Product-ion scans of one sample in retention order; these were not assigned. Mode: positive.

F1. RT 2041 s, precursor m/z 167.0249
strong (>30%): 111.022 153.010
medium (5-30%): 134.999 116.988 138.994 139.054 120.083 120.983 105.036
weak (<5%): 139.029 135.046

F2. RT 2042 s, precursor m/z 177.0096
strong (>30%): 149.026 163.048 121.103 167.027 107.087 129.057
medium (5-30%): 159.083 135.119 131.089 161.084 111.046 115.078 143.073 162.963 158.965 144.068 117.073 145.038 164.050 109.103 131.005 141.093

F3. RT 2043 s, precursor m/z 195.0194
strong (>30%): 167.026 177.167 179.026 149.015 121.103 165.010 119.051 183.021 161.099 170.983 167.977
medium (5-30%): 195.020 163.043 107.087 135.119 163.078 131.004 137.135 152.972 192.141 181.012 179.110

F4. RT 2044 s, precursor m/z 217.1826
strong (>30%): 111.119
medium (5-30%): 129.129 129.072 202.992 173.084 183.105 184.983 155.073 151.078 169.089 111.046 125.099 170.982 147.080 112.123 140.990 125.062 175.032 123.082 165.093 175.121
weak (<5%): 139.115

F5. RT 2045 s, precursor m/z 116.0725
strong (>30%): 116.073
weak (<5%): 98.066 100.994 114.006 100.077

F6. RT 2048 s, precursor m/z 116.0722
strong (>30%): 116.073
weak (<5%): 99.046 98.073 97.078 100.997

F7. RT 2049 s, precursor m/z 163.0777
strong (>30%): 163.078 145.068 149.032 121.067 105.035 117.072
medium (5-30%): 122.099 132.082 130.065 115.055 144.068 129.056 147.048 127.078 135.047 115.076 111.045 120.104 150.033 147.073 135.083 135.959

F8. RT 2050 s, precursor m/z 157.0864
strong (>30%): 139.114 121.103 110.073 157.087 125.026 139.078 111.080
medium (5-30%): 143.967 140.117 141.094 125.955 102.093 143.077 120.982 123.082 111.119 138.992 122.106 125.098 140.076 111.049 139.055

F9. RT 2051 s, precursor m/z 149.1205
strong (>30%): 131.052 132.104 105.035 116.072
medium (5-30%): 103.057 121.102 131.087 134.998 105.073 117.060 115.041 116.988 133.067 107.083 113.062 130.092 121.067 133.032 114.057 121.033 132.056 115.080

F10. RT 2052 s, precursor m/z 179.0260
strong (>30%): 179.027 163.078 165.011 105.035 151.044 151.032 161.032 119.087 161.097
medium (5-30%): 163.137 121.067 161.135 129.057 161.062 169.042 115.076 143.074 111.045 146.999 133.035 133.067 147.044

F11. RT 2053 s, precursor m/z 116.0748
strong (>30%): 116.073
weak (<5%): 100.995 99.046 97.065 97.085

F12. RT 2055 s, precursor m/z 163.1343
strong (>30%): 149.032 145.067 105.035 121.068 117.072 122.099 132.083
medium (5-30%): 147.047 130.064 129.057 127.076 115.055 115.041 147.064 144.067 131.021 134.070 120.103 111.047 116.074 115.076 150.033

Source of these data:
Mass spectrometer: Bruker qTOF
Preparation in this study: 1 micromolar amino acid standard mix analysed on a Bruker HD qTOF.
Run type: standard
Material: amino acid standard mix, 1 micromolar
Title: amino acid standard
Repository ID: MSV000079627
